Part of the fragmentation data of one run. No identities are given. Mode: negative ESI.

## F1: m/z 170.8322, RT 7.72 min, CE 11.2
170.831 999
136.834 33
117.033 79
115.042 150
105.992 359
101.011 66

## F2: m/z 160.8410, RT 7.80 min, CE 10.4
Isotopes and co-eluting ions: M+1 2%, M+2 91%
160.842 999
119.016 201
105.006 49

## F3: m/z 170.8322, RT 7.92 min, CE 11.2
170.833 999
128.081 445

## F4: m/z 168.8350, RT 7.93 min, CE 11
168.838 999
134.865 244
134.845 59
125.958 177
125.091 60
125.019 54
120.990 77

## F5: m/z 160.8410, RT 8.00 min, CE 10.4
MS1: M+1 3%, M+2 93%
160.839 999
120.991 135
118.019 141

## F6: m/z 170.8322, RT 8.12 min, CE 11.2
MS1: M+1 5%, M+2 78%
170.833 999
136.858 124
130.076 78

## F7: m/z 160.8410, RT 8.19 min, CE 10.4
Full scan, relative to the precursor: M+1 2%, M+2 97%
160.841 999
134.986 358
121.011 114
118.030 131
116.977 89

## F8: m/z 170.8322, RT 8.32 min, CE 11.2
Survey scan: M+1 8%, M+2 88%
170.831 999
145.038 110
134.834 23

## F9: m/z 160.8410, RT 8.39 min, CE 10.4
160.842 999
118.022 229

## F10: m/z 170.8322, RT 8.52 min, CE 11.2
170.833 999
158.023 156
158.001 233
136.915 60
134.861 198
119.010 155
114.017 118

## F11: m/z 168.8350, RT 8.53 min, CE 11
168.837 999
132.851 101
125.023 219
124.010 235

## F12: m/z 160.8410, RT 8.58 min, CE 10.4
160.841 999
134.040 85
118.019 23
101.025 44

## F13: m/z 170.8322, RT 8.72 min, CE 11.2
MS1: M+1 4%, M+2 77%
170.833 999
163.015 173
146.055 259
142.986 142
136.939 97
136.911 46
134.866 465
115.007 220

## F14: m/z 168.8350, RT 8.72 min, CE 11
168.834 999
142.987 223
137.927 213
136.862 93
134.865 188
132.867 154

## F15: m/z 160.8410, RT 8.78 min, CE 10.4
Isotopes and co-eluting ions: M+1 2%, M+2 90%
160.838 999
148.025 135
118.028 317

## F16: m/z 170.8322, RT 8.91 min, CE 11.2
170.831 999
136.928 389
136.008 157
130.070 376
114.021 251
111.066 225
102.975 103

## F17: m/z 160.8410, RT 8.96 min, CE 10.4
160.842 999
133.007 78
123.986 84
118.031 243

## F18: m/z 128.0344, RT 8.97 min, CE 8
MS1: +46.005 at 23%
128.032 999

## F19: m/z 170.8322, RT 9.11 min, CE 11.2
170.830 999
142.990 166
123.007 248
114.002 282
109.020 111
104.994 284

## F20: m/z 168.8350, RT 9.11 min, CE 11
134.857 554
132.867 321
132.839 256
126.981 415
125.019 999
106.081 276
104.996 843

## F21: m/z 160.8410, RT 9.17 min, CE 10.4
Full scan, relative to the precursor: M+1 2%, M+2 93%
160.838 999
155.885 26
132.999 194
119.031 198
118.993 367

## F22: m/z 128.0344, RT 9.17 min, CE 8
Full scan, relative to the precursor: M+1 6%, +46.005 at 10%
128.033 999
111.003 213

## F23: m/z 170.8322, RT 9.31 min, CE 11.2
170.832 999
154.943 193
136.864 239
134.867 79
130.967 431

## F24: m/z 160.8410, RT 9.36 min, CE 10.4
160.839 999
140.999 167
128.410 65
119.014 171
101.508 266

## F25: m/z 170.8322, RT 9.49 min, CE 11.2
170.833 999
143.005 133
134.845 207
113.992 261

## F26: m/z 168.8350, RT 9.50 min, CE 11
168.837 999
136.935 126
136.837 64
134.865 82
132.864 76
125.023 211
125.011 182
124.010 403
104.993 151

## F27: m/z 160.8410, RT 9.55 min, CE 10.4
160.838 999
147.024 245
142.996 42
118.021 200

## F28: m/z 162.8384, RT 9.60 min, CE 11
162.838 999
120.940 79
119.004 99
116.973 210

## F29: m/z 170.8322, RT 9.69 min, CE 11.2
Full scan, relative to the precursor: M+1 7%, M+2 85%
170.829 999
156.014 253
142.995 265
114.010 272

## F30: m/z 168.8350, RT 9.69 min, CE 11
168.835 999
142.984 152
136.863 236
134.862 113
132.867 243
132.851 177
128.998 119
126.014 187
125.022 147
124.020 143
104.997 82

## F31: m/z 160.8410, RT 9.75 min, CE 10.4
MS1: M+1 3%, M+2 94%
160.841 999
142.983 480
118.030 364

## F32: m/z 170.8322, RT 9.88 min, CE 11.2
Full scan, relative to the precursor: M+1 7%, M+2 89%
170.832 999
136.862 75
136.846 182
127.064 52
120.984 90
114.020 202
112.029 66

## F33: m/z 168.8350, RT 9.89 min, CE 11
168.835 999
142.990 255
142.965 95
136.862 52
134.862 168
125.022 139
112.995 88
109.016 70
107.015 278

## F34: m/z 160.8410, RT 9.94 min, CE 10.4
160.841 999
118.030 168
118.001 159

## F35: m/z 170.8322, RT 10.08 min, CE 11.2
170.832 999
154.999 204
144.046 82
136.854 45
134.867 303
134.853 145
132.005 107
130.963 106
129.038 201
104.995 269

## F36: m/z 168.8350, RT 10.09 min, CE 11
168.836 999
134.861 596
134.841 212
132.866 812
130.040 350
128.983 102
125.025 659
125.013 881
124.006 148
104.993 360

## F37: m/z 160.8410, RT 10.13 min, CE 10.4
160.842 999
118.993 192
118.007 355

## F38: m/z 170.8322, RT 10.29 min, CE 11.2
170.832 999
144.937 190
144.046 316
144.010 71
136.935 139
136.850 95
132.855 87
130.084 116
130.052 260
129.034 148
127.021 249
104.997 114
103.015 34

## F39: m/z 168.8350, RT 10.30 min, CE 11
168.836 720
150.951 358
142.995 34
142.976 101
136.861 76
134.866 999
132.868 325
129.018 187
128.996 40
125.119 36
125.024 862
121.011 63
102.993 87

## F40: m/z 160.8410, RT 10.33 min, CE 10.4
143.854 812
120.036 999
118.019 424
116.977 237

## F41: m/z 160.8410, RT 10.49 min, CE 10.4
160.840 999
118.023 164
117.026 185

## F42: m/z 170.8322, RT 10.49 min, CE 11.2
170.835 999
152.977 80
134.866 308

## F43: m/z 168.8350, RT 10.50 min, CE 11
168.838 999
136.935 254
136.857 282
134.860 554
134.849 712
132.871 345
132.855 183
128.983 111
125.858 92
125.843 84
125.023 618

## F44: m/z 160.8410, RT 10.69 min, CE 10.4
160.841 999
140.992 141
119.012 172
118.032 252
118.008 58

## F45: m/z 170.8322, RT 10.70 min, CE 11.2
170.830 999
154.923 741
153.011 418
142.994 938
136.928 796
136.866 276
134.869 643
130.037 133
128.932 527
114.986 479
104.996 836

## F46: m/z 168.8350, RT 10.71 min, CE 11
168.835 394
148.998 236
136.857 216
134.865 400
134.849 467
132.874 59
130.977 66
126.030 255
125.078 25
125.054 350
125.023 999
120.965 148
107.015 51
104.997 213

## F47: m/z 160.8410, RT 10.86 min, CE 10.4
160.842 999
134.837 34
116.921 333
108.037 213

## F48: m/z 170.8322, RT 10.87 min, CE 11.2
170.829 895
136.913 463
136.866 956
136.837 848
134.861 451
101.002 999

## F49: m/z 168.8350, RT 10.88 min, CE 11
168.834 869
150.016 110
148.990 378
136.850 536
134.863 999
132.867 321
129.024 33
126.022 331
125.016 584
124.016 529
122.948 153
104.993 572

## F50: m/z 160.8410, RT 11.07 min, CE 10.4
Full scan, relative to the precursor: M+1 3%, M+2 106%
118.981 485
118.026 999

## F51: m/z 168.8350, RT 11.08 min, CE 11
168.832 306
152.997 115
140.974 121
139.996 65
136.856 352
134.865 999
132.867 92
130.076 139
129.984 52
125.013 292
104.983 94

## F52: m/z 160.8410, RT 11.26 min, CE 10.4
160.842 999
142.994 76
142.974 129
131.849 127
118.030 673
118.019 416
116.973 278
114.994 474

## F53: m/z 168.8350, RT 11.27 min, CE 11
136.857 71
135.016 31
134.861 999
132.863 176
125.074 174
125.023 361
125.011 485
120.988 261
107.041 17
107.019 298
104.990 168

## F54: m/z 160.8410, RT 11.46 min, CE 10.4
160.839 999
119.014 404
118.026 752
114.980 576

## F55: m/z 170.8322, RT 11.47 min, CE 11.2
170.830 999
153.016 277
142.978 351
136.936 345
136.915 147
136.851 769
134.912 41
134.865 734
134.841 274
132.945 85
130.088 569
104.983 229
104.972 644
103.990 249
103.862 157

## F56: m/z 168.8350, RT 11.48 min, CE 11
168.836 448
143.011 132
142.990 124
134.865 999
132.864 257
126.029 132
125.025 293
125.006 499
120.988 74
118.993 97
104.997 229

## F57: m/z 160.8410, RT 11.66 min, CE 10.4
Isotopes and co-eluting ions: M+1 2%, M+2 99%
160.842 610
145.860 108
120.996 209
119.014 99
118.031 999

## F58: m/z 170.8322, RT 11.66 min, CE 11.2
170.833 999
154.926 212
152.979 153
142.978 228
136.863 883
134.858 470
130.956 233
127.030 380
112.040 62
104.997 625
102.966 213

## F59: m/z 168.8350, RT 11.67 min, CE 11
168.835 725
152.974 108
142.994 255
136.865 175
136.846 47
134.865 999
134.845 177
134.013 61
132.868 117
125.089 81
124.980 25
122.992 183
117.030 29
104.996 131

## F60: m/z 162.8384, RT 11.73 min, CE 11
162.839 999
147.045 528
143.001 720
135.044 235
116.008 55
109.024 487

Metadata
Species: Homo sapiens
Instrument: Agilent 6550 QTOF
Clinical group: unexplained infertility
Method: HILIC negative mode
Material: follicular fluid
This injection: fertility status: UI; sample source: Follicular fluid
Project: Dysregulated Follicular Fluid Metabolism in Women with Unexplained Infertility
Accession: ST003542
